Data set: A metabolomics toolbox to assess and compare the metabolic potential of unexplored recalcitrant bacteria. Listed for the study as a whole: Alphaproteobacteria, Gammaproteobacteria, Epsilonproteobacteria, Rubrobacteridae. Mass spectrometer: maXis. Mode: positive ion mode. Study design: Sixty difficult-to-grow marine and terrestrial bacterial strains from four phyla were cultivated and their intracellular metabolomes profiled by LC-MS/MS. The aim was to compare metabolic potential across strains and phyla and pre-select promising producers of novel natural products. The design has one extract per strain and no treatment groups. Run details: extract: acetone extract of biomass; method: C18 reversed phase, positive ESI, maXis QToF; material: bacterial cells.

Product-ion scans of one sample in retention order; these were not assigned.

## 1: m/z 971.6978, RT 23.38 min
Dominant (> 50 %):
971.6984
Minor (≤ 10 %):
689.4412 771.5218

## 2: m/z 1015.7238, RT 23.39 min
Dominant (> 50 %):
1015.7241
Minor (≤ 10 %):
733.4680 734.4698 805.4904 815.5465 816.5516

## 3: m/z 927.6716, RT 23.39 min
Dominant (> 50 %):
927.6714
Minor (≤ 10 %):
645.4171

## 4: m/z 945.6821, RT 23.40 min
Dominant (> 50 %):
945.6822
Minor (≤ 10 %):
689.4438 745.5016 943.6450

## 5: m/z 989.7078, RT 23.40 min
Dominant (> 50 %):
989.7087
Intermediate (10–50 %):
987.6726
Minor (≤ 10 %):
309.2787 678.4573 678.9606 733.4695 789.5309

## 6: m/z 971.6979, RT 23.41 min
Dominant (> 50 %):
971.6990
Minor (≤ 10 %):
689.4428 761.4647 771.5212

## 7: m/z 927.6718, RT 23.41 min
Dominant (> 50 %):
927.6733
Minor (≤ 10 %):
645.4169 717.4388 727.4958

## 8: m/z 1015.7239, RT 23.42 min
Dominant (> 50 %):
1015.7240
Minor (≤ 10 %):
733.4691 734.4719 805.4886 815.5475 816.5504

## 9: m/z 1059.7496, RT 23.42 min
Dominant (> 50 %):
1059.7499
Minor (≤ 10 %):
777.4953 778.4984 849.5170 859.5726 860.5780 863.5297

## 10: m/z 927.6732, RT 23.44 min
Dominant (> 50 %):
927.6722
Minor (≤ 10 %):
645.4171

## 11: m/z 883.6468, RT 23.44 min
Dominant (> 50 %):
883.6469
Minor (≤ 10 %):
884.0590

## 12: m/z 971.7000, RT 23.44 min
Dominant (> 50 %):
971.6981
Minor (≤ 10 %):
689.4426 761.4656 771.5206

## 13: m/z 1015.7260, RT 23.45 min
Dominant (> 50 %):
1015.7249
Minor (≤ 10 %):
733.4685 734.4728 805.4917 815.5473 816.5477

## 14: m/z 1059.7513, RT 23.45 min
Dominant (> 50 %):
1059.7509
Minor (≤ 10 %):
577.3188 777.4950 778.4982 849.5153 859.5735 860.5776 863.5335

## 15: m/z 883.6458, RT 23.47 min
Dominant (> 50 %):
883.6461
Minor (≤ 10 %):
884.0584

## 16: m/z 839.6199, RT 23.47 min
Dominant (> 50 %):
839.6202

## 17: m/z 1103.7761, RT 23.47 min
Dominant (> 50 %):
1103.7753
Minor (≤ 10 %):
621.3435 821.5207 822.5237 823.5298 893.5428 903.5978 904.6020 905.6067 907.5550

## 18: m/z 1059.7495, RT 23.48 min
Dominant (> 50 %):
1059.7499
Minor (≤ 10 %):
577.3177 777.4951 778.4969 849.5150 859.5716 860.5748 1057.7201

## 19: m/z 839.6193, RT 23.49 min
Dominant (> 50 %):
839.6204

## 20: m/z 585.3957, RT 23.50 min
Dominant (> 50 %):
585.3962
Minor (≤ 10 %):
583.4882

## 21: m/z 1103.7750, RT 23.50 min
Dominant (> 50 %):
1103.7762
Minor (≤ 10 %):
621.3448 777.4968 821.5217 822.5238 823.5273 893.5422 903.5967 904.6018 905.6089 1101.7498

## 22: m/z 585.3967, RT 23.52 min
Dominant (> 50 %):
585.3965
Minor (≤ 10 %):
582.9160 583.4882

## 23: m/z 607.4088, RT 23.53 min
Dominant (> 50 %):
607.4091
Minor (≤ 10 %):
575.3745 604.9297

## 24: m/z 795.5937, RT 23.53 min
Dominant (> 50 %):
795.5932

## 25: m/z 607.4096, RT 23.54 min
Dominant (> 50 %):
607.4090
Minor (≤ 10 %):
575.3755

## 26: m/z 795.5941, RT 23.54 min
Dominant (> 50 %):
795.5939

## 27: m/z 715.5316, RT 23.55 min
Dominant (> 50 %):
715.5316
Minor (≤ 10 %):
713.4898 713.9905

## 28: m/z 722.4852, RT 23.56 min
Dominant (> 50 %):
722.4842
Minor (≤ 10 %):
309.2798 655.4386 687.4606 720.4940 720.9748

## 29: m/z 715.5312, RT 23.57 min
Dominant (> 50 %):
715.5319
Minor (≤ 10 %):
713.4909 713.9923

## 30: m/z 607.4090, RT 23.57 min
Dominant (> 50 %):
607.4100
Minor (≤ 10 %):
227.2006 575.3764 575.8777
